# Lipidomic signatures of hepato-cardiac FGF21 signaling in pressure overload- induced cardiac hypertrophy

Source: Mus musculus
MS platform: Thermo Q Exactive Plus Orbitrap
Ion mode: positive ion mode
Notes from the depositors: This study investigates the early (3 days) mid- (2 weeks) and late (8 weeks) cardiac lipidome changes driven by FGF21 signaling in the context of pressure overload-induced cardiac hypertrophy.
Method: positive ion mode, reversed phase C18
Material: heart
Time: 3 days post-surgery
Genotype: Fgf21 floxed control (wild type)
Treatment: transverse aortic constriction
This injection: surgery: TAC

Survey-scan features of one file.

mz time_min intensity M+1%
623.5728 2.34 1.7e5 44
561.4187 2.36 6.8e4 -
484.4363 2.38 1.3e5 31
695.5574 2.40 1.1e5 42
348.2818 2.40 7.1e4 -
452.3865 2.44 8.0e4 -
429.2527 2.44 7.2e4 -
930.4272 2.48 1.1e5 67
503.8584 2.48 8.1e4 -
328.3211 2.49 6.5e5 21
544.3925 2.49 1.3e5 -
885.3685 2.49 1.0e5 56
902.3956 2.49 7.8e4 64
525.8720 2.50 1.8e5 65
558.4081 2.50 8.7e4 -
227.2061 2.50 6.8e4 -
641.5292 2.51 7.3e4 -
369.3515 2.51 6.8e4 -
340.3935 2.54 2.6e5 25
211.1935 2.56 1.7e5 -
695.5574 2.56 8.2e4 -
455.3345 2.59 4.0e5 24
478.4105 2.59 3.6e5 24
415.3419 2.59 1.8e5 22
450.3791 2.59 1.4e5 24
492.4261 2.59 1.3e5 27
310.3102 2.59 8.3e4 -
284.2945 2.60 2.1e5 -
574.3849 2.60 1.7e5 26
512.3952 2.62 1.0e5 -
454.4257 2.64 1.6e5 29
466.3681 2.65 7.6e5 34
239.2247 2.65 8.7e4 -
456.4048 2.66 8.7e5 32
578.4184 2.66 1.8e5 30
525.8719 2.66 7.8e4 85
482.4205 2.69 3.5e5 30
628.1955 2.71 4.5e5 47
458.4721 2.71 3.9e5 30
225.2090 2.71 2.0e5 -
656.2265 2.71 1.6e5 40
598.4108 2.75 2.2e5 37
468.4414 2.76 2.4e5 27
681.4952 2.77 6.8e4 74
659.4822 2.80 8.6e4 70
637.4691 2.85 8.4e4 75
458.4206 2.89 1.6e5 28
450.4307 2.90 9.5e5 29
195.1228 2.90 1.6e5 -
468.4413 2.90 1.5e5 29
511.2560 2.90 1.4e5 -
615.4559 2.90 7.8e4 68
618.4291 2.90 6.7e4 -
769.6482 2.94 1.0e6 42
557.4439 2.94 9.8e5 -
359.3155 2.94 9.1e5 23
746.5961 2.94 8.8e5 -
443.2682 2.94 8.5e5 25
801.5768 2.94 7.6e5 44
341.3048 2.94 7.2e5 23
742.6371 2.94 4.0e5 46
185.9834 2.94 3.8e5 -
376.3421 2.94 3.6e5 -
175.9546 2.94 3.6e5 -
427.2906 2.94 3.5e5 25
770.5361 2.94 3.4e5 46
763.5660 2.94 2.7e5 53
437.1936 2.94 2.6e5 27
818.5670 2.94 2.6e5 -
768.6515 2.94 2.4e5 -
365.3234 2.94 2.3e5 -
174.9567 2.94 2.2e5 -
184.9856 2.94 1.8e5 -
741.5828 2.94 1.8e5 38
791.5478 2.94 1.6e5 -
460.2583 2.94 1.5e5 -
785.5995 2.94 1.5e5 65
463.3375 2.94 1.4e5 -
838.5601 2.94 1.2e5 51
453.2537 2.94 1.2e5 -
202.9735 2.94 1.2e5 -
290.1596 2.94 1.1e5 -
201.9757 2.94 1.0e5 -
382.3312 2.94 8.3e4 -
334.1855 2.94 8.0e4 -
358.3677 2.94 7.2e4 -
206.1022 2.94 7.2e4 -
186.9810 2.94 7.1e4 -
330.3366 2.94 6.9e4 -
783.6638 2.97 8.4e5 44
195.1227 2.97 1.7e5 -
229.2273 2.97 1.6e5 -
770.6683 2.97 7.5e4 -
593.4428 2.97 7.1e4 -
782.6672 2.98 2.0e5 -
306.1908 2.98 9.7e4 -
571.4298 3.00 9.8e4 -
478.3892 3.04 1.6e6 32
450.3577 3.04 1.2e6 29
492.4048 3.04 1.2e6 31
413.2662 3.04 5.1e5 29
464.3736 3.04 3.4e5 28
549.4166 3.04 1.0e5 -
435.3219 3.04 8.6e4 -
167.0340 3.04 6.8e4 -
527.4035 3.08 8.2e4 53
394.3679 3.09 2.9e5 28
539.4424 3.09 1.2e5 -
540.4472 3.09 1.1e5 -
844.6725 3.11 7.3e4 -
416.3732 3.12 2.4e5 25
430.3890 3.12 1.6e5 -
502.3160 3.12 9.8e4 44
566.4179 3.12 8.0e4 -
371.3152 3.13 4.2e5 23
374.2534 3.13 1.1e5 -
505.3897 3.13 7.4e4 -
538.4230 3.14 9.6e4 -
484.3842 3.15 1.4e5 27
470.4196 3.15 1.4e5 -
483.4149 3.15 1.0e5 -
494.3599 3.16 1.5e5 28
486.3553 3.16 1.3e5 25
489.8702 3.16 1.1e5 73
645.4468 3.16 8.4e4 80
667.4600 3.20 1.6e5 80
800.6452 3.20 1.3e5 -
195.1224 3.22 1.7e5 -
694.3995 3.24 1.6e6 37
665.3483 3.24 1.5e6 34
643.2920 3.24 7.6e5 34
736.4094 3.24 5.2e5 41
736.4453 3.24 4.5e5 47
652.3524 3.24 2.6e5 -
440.3581 3.24 1.3e5 -
754.4203 3.24 1.2e5 -
486.5032 3.27 4.3e5 34
822.5649 3.27 2.0e5 54
820.5491 3.29 1.3e5 52
458.4204 3.30 1.1e6 28
844.6723 3.30 8.6e4 -
756.6199 3.32 2.1e5 44
490.4255 3.33 2.2e5 30
560.4234 3.33 1.7e5 -
411.3443 3.33 1.6e5 -
526.4107 3.33 1.1e5 -
574.4391 3.33 9.5e4 -
651.6034 3.33 9.1e4 -
473.3176 3.33 7.7e4 -
667.4609 3.33 7.4e4 104
312.3256 3.33 7.2e4 -
662.4100 3.34 1.4e5 35
676.4261 3.34 7.9e4 -
881.5886 3.35 8.5e4 51
759.5649 3.36 1.2e6 45
195.1227 3.36 1.7e5 -
512.4677 3.41 8.1e4 -
576.4187 3.42 1.3e5 -
800.6463 3.42 1.2e5 40
712.5940 3.43 3.6e5 39
546.4080 3.43 2.9e5 34
560.4236 3.43 1.6e5 -
213.1905 3.43 7.7e4 -
584.4528 3.45 1.4e5 43
504.3605 3.45 1.1e5 -
459.3026 3.45 8.5e4 -
458.4205 3.47 4.7e5 28
225.2090 3.47 2.7e5 -
211.1935 3.49 2.2e5 -
820.5489 3.49 1.8e5 47
838.5597 3.50 3.0e5 49
385.2733 3.52 1.1e6 27
884.5437 3.52 8.4e5 59
889.4991 3.52 3.9e5 51
911.4808 3.52 1.5e5 52
926.5908 3.52 1.0e5 -
749.5461 3.52 8.5e4 -
867.5170 3.53 2.0e5 48
912.5750 3.53 1.8e5 62
497.4673 3.55 1.6e6 33
410.3624 3.55 1.1e6 28
580.4338 3.55 8.1e5 30
511.4831 3.55 7.9e5 32
455.4203 3.55 5.9e5 30
702.2137 3.55 5.0e5 56
469.4360 3.55 3.1e5 -
606.4492 3.55 2.4e5 33
154.1225 3.55 1.3e5 -
759.5646 3.55 1.2e5 -
790.5593 3.55 7.5e4 -
668.5672 3.57 4.9e5 39
756.6190 3.57 1.4e5 43
312.3256 3.57 8.5e4 -
484.4360 3.58 5.1e5 33
705.5780 3.60 1.1e5 49
510.4519 3.60 1.1e5 31
464.3736 3.62 7.0e4 -
456.4564 3.68 8.2e4 -
338.3412 3.71 2.0e6 24
860.5439 3.71 1.3e5 56
361.2734 3.71 8.8e4 -
712.5939 3.72 2.0e5 37
624.5418 3.75 6.4e5 35
886.5603 3.77 1.2e5 50
387.2893 3.77 8.0e4 -
195.1228 3.78 1.4e5 -
360.2379 3.78 1.2e5 -
378.2483 3.80 9.5e4 -
473.2649 3.81 2.0e5 -
864.5760 3.81 1.6e5 56
784.5285 3.81 1.4e5 52
446.3110 3.81 8.4e4 -
878.5916 3.81 7.9e4 -
176.1393 3.81 7.8e4 -
376.2690 3.81 7.1e4 -
836.5446 3.83 5.3e5 47
337.2732 3.83 4.7e5 23
385.2737 3.83 4.1e5 28
841.5001 3.83 2.9e5 47
819.5181 3.83 1.1e5 52
863.4819 3.83 1.1e5 45
511.4840 3.86 1.2e5 -
424.3786 3.86 9.5e4 -
521.4320 3.88 1.9e5 30
808.5497 3.88 9.8e4 -
593.4894 3.88 7.9e4 -
826.5392 3.89 2.2e5 52
665.5107 3.89 1.2e5 46
668.5680 3.91 2.0e5 37
580.5156 3.95 8.1e5 34
424.3785 3.96 7.8e4 -
488.8818 3.96 6.9e4 59
822.5650 3.99 1.6e5 51
810.5438 4.02 2.8e5 50
962.7407 4.03 1.1e6 56
321.5847 4.03 4.4e5 65
838.5598 4.04 2.0e5 53
594.4496 4.04 1.2e5 31
385.2734 4.07 7.9e4 -
344.2943 4.08 1.5e5 -
612.1638 4.08 1.1e5 -
498.4522 4.08 6.9e4 -
784.4913 4.08 6.8e4 54
195.1227 4.10 1.3e5 -
856.5129 4.10 1.1e5 52
336.2596 4.12 7.9e5 69
801.5528 4.13 2.2e5 50
829.5841 4.13 1.2e5 63
828.5642 4.13 1.2e5 43
219.1742 4.13 6.9e4 -
624.5412 4.14 1.8e5 34
842.5796 4.14 7.9e4 -
180.1018 4.14 7.1e4 -
470.4722 4.15 1.2e5 -
337.2731 4.17 3.3e5 19
788.5442 4.17 1.2e5 48
793.4996 4.17 9.6e4 42
882.5285 4.18 1.7e5 60
766.4813 4.20 2.3e5 49
536.4890 4.21 6.6e5 31
776.5811 4.22 7.8e4 46
768.4970 4.25 8.3e4 43
802.5388 4.26 1.4e6 50
824.5207 4.26 9.0e4 51
852.5544 4.28 8.8e5 52
496.4726 4.28 2.5e5 28
195.1227 4.28 1.5e5 -
239.2246 4.28 1.2e5 -
796.5492 4.29 9.2e4 55
707.5941 4.32 1.9e6 47
354.3000 4.32 1.9e6 48
195.1227 4.34 1.5e5 -
1006.7666 4.35 1.4e6 62
623.5035 4.35 9.9e4 44
832.5124 4.35 9.8e4 64
336.2596 4.36 3.0e5 56
900.5596 4.36 7.0e4 60
195.1226 4.37 1.5e5 -
227.2060 4.37 8.8e4 -
340.3204 4.40 4.8e5 21
752.5226 4.40 1.3e5 48
737.6037 4.40 1.1e5 41
848.5799 4.41 1.0e5 43
691.5380 4.41 8.2e4 -
836.5433 4.41 7.8e4 -
787.5959 4.43 2.6e5 47
580.5143 4.43 1.5e5 -
823.6046 4.45 1.5e6 46
412.3056 4.45 7.5e5 47
514.5346 4.45 5.6e5 36
693.5413 4.45 4.0e5 43
692.4651 4.45 8.6e4 -
850.5357 4.47 4.1e5 48
187.0613 4.47 7.1e4 -
776.2326 4.48 3.1e5 67
803.2437 4.48 1.0e5 69
618.4650 4.49 3.3e5 41
599.5038 4.49 1.1e5 -
475.2974 4.49 8.3e4 -
576.4186 4.49 7.3e4 -
876.5592 4.49 7.1e4 -
760.4916 4.49 6.8e4 53
810.5073 4.51 2.3e5 52
632.4807 4.51 1.9e5 34
522.4649 4.54 1.4e6 30
536.4806 4.54 9.3e5 32
435.3597 4.54 5.3e5 23
492.4623 4.54 4.7e5 28
480.4177 4.54 2.6e5 25
494.4333 4.54 1.7e5 -
562.5408 4.54 8.5e4 -
838.5596 4.56 7.7e5 50
339.2889 4.56 6.3e5 21
385.2735 4.56 4.3e5 24
843.5151 4.56 2.8e5 52
866.5908 4.56 2.3e5 53
728.5227 4.56 1.9e5 43
821.5339 4.56 1.3e5 49
865.4968 4.56 1.2e5 48
880.6060 4.56 7.8e4 54
922.6537 4.56 7.0e4 56
752.5383 4.57 2.7e5 44
710.4911 4.57 1.7e5 49
723.4865 4.57 1.4e5 41
766.5540 4.57 1.3e5 47
724.5069 4.57 9.6e4 -
647.4227 4.57 7.5e4 -
717.5546 4.61 3.5e5 40
806.5345 4.62 8.1e4 57
608.4656 4.63 7.4e5 33
525.4995 4.63 7.1e5 33
483.4522 4.63 2.4e5 30
497.4678 4.63 1.3e5 -
807.5735 4.63 7.0e4 -
438.3941 4.65 5.1e5 26
539.5150 4.65 3.5e5 38
647.5034 4.67 9.9e4 45
512.4672 4.69 2.9e5 32
933.6324 4.69 1.6e5 62
863.5555 4.69 1.5e5 49
947.6485 4.69 1.0e5 60
891.5856 4.69 8.9e4 59
905.6015 4.69 8.0e4 49
900.5526 4.71 1.3e6 58
808.4887 4.71 4.0e5 50
985.5285 4.71 1.3e5 50
830.4706 4.71 1.1e5 46
484.4871 4.71 8.9e4 -
573.4877 4.71 8.4e4 42
968.5381 4.71 6.9e4 65
754.5382 4.72 1.5e6 45
894.5998 4.72 8.3e5 53
472.4356 4.72 4.8e5 28
427.3777 4.72 4.1e5 26
486.4511 4.72 2.2e5 -
936.6219 4.72 2.2e5 57
514.4827 4.72 1.5e5 -
444.4042 4.72 1.3e5 -
916.5243 4.72 1.2e5 54
528.4983 4.72 9.7e4 -
479.3701 4.72 9.0e4 -
916.5819 4.72 7.6e4 68
958.5091 4.72 7.1e4 -
429.3722 4.74 6.3e5 33
816.5534 4.74 3.5e5 55
424.4872 4.74 3.3e5 35
746.5121 4.74 8.1e4 -
376.3126 4.75 1.3e6 44
794.5692 4.75 7.1e4 64
808.5853 4.77 1.3e5 51
854.5694 4.79 6.9e5 56
776.5212 4.79 1.0e5 49
675.5437 4.80 1.6e6 39
850.5744 4.80 4.0e5 57
697.5251 4.80 1.7e5 41
420.2953 4.80 6.8e4 -
623.4633 4.82 1.6e6 76
623.5032 4.82 1.1e6 42
415.9771 4.82 6.5e5 72
905.5143 4.82 3.5e5 66
883.5324 4.82 3.2e5 44
928.5899 4.82 1.5e5 48
927.4964 4.82 1.2e5 42
422.2745 4.82 7.2e4 -
790.5375 4.83 5.5e5 51
1245.9181 4.83 2.8e5 80
707.5566 4.83 2.0e5 44
474.2846 4.83 8.6e4 -
781.5475 4.86 6.4e5 16
836.5910 4.86 5.0e5 50
830.5696 4.86 4.1e5 -
816.4937 4.86 1.9e5 41
762.5440 4.88 2.8e5 46
885.4975 4.88 2.3e5 46
599.5033 4.88 1.3e5 47
362.2532 4.88 9.6e4 -
858.4788 4.88 8.4e4 58
868.5074 4.89 1.1e5 56
788.5425 4.89 1.1e5 42
882.5911 4.91 8.4e4 -
